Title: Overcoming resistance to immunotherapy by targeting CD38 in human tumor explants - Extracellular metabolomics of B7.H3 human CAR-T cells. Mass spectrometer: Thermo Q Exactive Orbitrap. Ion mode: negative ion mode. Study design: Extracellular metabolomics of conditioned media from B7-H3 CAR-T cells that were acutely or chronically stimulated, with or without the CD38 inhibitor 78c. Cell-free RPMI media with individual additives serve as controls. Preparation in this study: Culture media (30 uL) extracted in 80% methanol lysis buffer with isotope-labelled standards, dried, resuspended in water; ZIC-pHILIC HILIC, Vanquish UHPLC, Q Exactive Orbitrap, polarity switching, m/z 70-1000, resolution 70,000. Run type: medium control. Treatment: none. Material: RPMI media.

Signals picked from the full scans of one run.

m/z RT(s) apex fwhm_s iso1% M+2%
337.184 104 3.5e5 13 - -
339.163 104 3.5e5 12 - -
325.199 104 3.2e5 15 - -
229.082 104 3.2e5 10 - -
260.108 104 2.8e5 6 - -
309.152 106 1.7e6 12 20 52
281.248 106 1.7e6 15 - -
295.137 106 1.2e6 12 23 55
485.133 106 1.2e6 16 - -
303.232 106 1.1e6 14 23 -
279.123 106 7.9e5 16 - -
343.227 106 7.3e5 12 24 -
327.164 106 6.4e5 14 - -
319.227 106 5.3e5 13 33 -
329.248 106 5.1e5 14 - -
388.155 106 4.7e5 13 28 -
672.405 106 3.9e5 10 - -
205.159 106 3.9e5 18 - -
482.174 106 3.8e5 12 - -
255.087 106 3.5e5 14 - -
329.186 106 3.0e5 9 - -
281.626 106 2.9e5 14 - -
413.197 107 1.6e6 16 29 -
337.053 107 1.6e6 9 24 -
253.217 107 8.0e5 13 - -
379.215 107 8.0e5 10 21 -
279.232 107 6.8e5 14 21 -
280.951 107 4.5e5 7 - -
325.147 107 4.1e5 12 - -
399.220 107 3.1e5 10 - -
297.116 107 3.0e5 10 - -
307.137 107 2.9e5 9 - -
269.121 107 2.7e5 9 - -
370.128 107 2.6e5 13 - -
437.257 107 2.4e5 17 - -
239.059 108 2.2e6 10 - -
407.164 108 1.7e6 10 23 -
293.644 108 1.4e6 15 29 -
269.211 108 1.0e6 13 27 -
223.028 108 9.4e5 15 - -
277.144 108 9.0e5 12 - -
359.222 108 8.8e5 14 25 -
361.238 108 8.2e5 13 24 -
257.175 108 5.8e5 12 - -
313.147 108 4.8e5 13 - -
345.243 108 3.7e5 15 - -
337.238 108 3.6e5 12 - -
311.132 108 3.4e5 14 - -
283.101 108 2.7e5 7 - -
207.069 108 2.5e5 12 - -
343.285 108 2.4e5 12 - -
241.056 108 2.4e5 5 - -
293.121 108 2.4e5 10 - -
248.079 109 1.9e6 14 35 -
227.201 109 8.7e5 16 - -
297.243 109 8.6e5 15 23 -
189.104 109 8.0e5 9 - -
271.227 109 6.8e5 13 - -
335.222 109 6.5e5 13 - -
280.621 109 5.4e5 15 - -
328.162 109 4.3e5 8 - -
239.129 109 4.1e5 17 - -
294.652 109 4.1e5 10 45 -
329.671 109 3.9e5 15 - -
255.069 109 3.7e5 8 - -
630.343 109 3.4e5 15 - -
299.258 109 3.0e5 14 - -
216.074 109 2.9e5 9 - -
230.090 109 2.9e5 12 - -
295.227 109 2.7e5 14 - -
240.058 109 2.6e5 12 - -
579.390 109 2.4e5 10 - -
231.069 110 9.2e5 9 - -
375.217 110 4.7e5 12 - -
333.206 110 2.6e5 9 - -
229.053 111 2.6e6 8 10 -
216.124 111 1.5e6 12 10 -
481.235 111 1.4e6 15 30 -
199.170 111 1.3e6 12 13 -
351.127 111 8.4e5 13 - -
483.251 111 8.2e5 14 - -
582.341 111 7.6e5 12 - -
455.219 111 5.8e5 12 36 -
315.253 111 5.0e5 10 - -
371.015 111 3.2e5 9 - -
245.048 111 3.1e5 8 - -
381.080 111 3.0e5 9 - -
628.327 111 2.4e5 12 - -
457.235 113 2.2e6 16 26 -
435.251 113 1.4e6 16 24 -
329.169 113 9.2e5 18 - -
232.924 113 7.9e5 6 - -
604.328 113 6.3e5 12 - -
285.043 113 5.5e5 9 - -
353.049 113 4.8e5 8 - -
311.222 113 3.8e5 12 - -
255.630 113 3.7e5 9 - -
257.048 114 1.9e6 9 15 -
433.235 114 1.0e6 21 27 -
377.233 114 8.6e5 12 - -
313.238 114 4.1e5 12 - -
401.087 114 3.9e5 8 - -
222.040 114 3.7e5 7 - -
554.310 114 3.7e5 6 - -
365.117 115 2.3e6 8 - -
290.996 115 1.1e6 8 - -
501.215 115 7.7e5 10 - -
211.134 115 4.2e5 7 - -
253.144 115 3.9e5 3 - -
583.344 115 3.1e5 8 - -
183.139 115 2.9e5 5 - -
215.067 115 2.7e5 7 - -
213.022 116 2.6e6 8 - -
231.033 116 2.3e6 8 - -
181.054 116 2.1e6 7 - -
272.124 116 1.6e6 11 - -
407.220 116 1.4e6 15 23 -
353.233 116 8.0e5 10 - -
379.249 116 7.7e5 10 - -
347.107 116 6.6e5 7 - -
483.168 117 2.0e6 11 - -
631.253 117 1.9e6 9 - -
329.233 117 1.2e6 14 - -
385.074 117 1.1e6 9 - -
396.087 117 6.8e5 15 - -
249.032 118 2.6e6 8 - -
149.009 118 1.7e6 7 - -
659.284 118 1.4e6 9 - -
166.040 118 1.1e6 9 - -
482.294 118 9.7e5 16 - -
167.037 118 6.6e5 13 - -
174.038 119 2.1e6 8 - -
369.068 119 1.2e6 9 - -
227.038 119 1.1e6 7 - -
96.977 119 9.2e5 88 - -
185.118 119 6.3e5 13 - -
72.998 119 6.0e5 11 - -
74.005 121 2.7e6 8 - -
645.268 121 2.4e6 9 42 -
149.043 121 1.7e6 8 - -
74.246 121 1.7e6 8 - -
433.016 121 1.4e6 9 - -
74.245 121 1.1e6 8 - -
705.148 121 1.0e6 9 - -
151.040 121 8.0e5 8 - -
429.079 121 6.0e5 13 - -
74.356 121 5.8e5 7 - -
91.740 121 5.6e5 11 - -
83.274 122 2.2e6 10 - -
281.560 122 9.6e5 22 - -
99.986 122 7.8e5 9 - -
74.356 122 7.1e5 5 - -
72.277 122 5.9e5 10 - -
311.083 122 4.8e5 13 - -
192.118 123 1.4e6 10 - -
433.047 123 1.1e6 14 - -
158.028 123 9.8e5 13 - -
199.006 124 2.4e6 8 - -
228.126 124 2.1e6 11 - -
418.077 124 1.4e6 15 - -
155.107 124 1.0e6 11 - -
663.193 124 6.8e5 6 - -
288.619 124 6.3e5 8 - -
277.017 125 2.8e6 6 - -
287.085 125 1.2e6 8 - -
233.092 125 9.5e5 8 - -
341.280 125 8.3e5 9 - -
208.043 125 8.0e5 14 - -
317.211 125 4.5e5 8 - -
242.175 126 1.8e6 7 - -
95.980 126 1.5e6 243 - -
190.033 126 1.5e6 7 - -
395.066 126 9.4e5 9 - -
615.233 126 9.2e5 3 - -
365.215 126 6.5e5 9 - -
507.056 126 4.6e5 7 - -
185.097 127 2.3e6 7 - -
347.243 127 1.8e6 8 23 -
521.104 127 1.6e6 6 - -
76.970 127 1.4e6 99 - -
495.125 127 1.2e6 5 - -
141.092 127 9.5e5 10 - -
373.084 127 7.4e5 7 - -
102.056 127 2.7e5 14 - -
107.050 129 2.6e6 9 - -
514.283 129 2.5e6 9 29 -
263.627 129 8.5e5 8 - -
142.099 129 7.5e5 6 - -
188.006 129 7.2e5 9 - -
262.620 129 3.3e5 7 - -
447.311 129 2.5e5 6 - -
219.077 129 2.5e5 8 - -
139.975 129 2.5e5 239 - -
319.075 130 1.4e6 7 - -
171.102 130 1.3e6 15 - -
242.012 130 7.6e5 7 - -
319.227 130 6.2e5 10 - -
343.088 130 4.2e5 7 - -
159.084 130 3.7e5 6 - -
281.160 130 3.5e5 5 - -
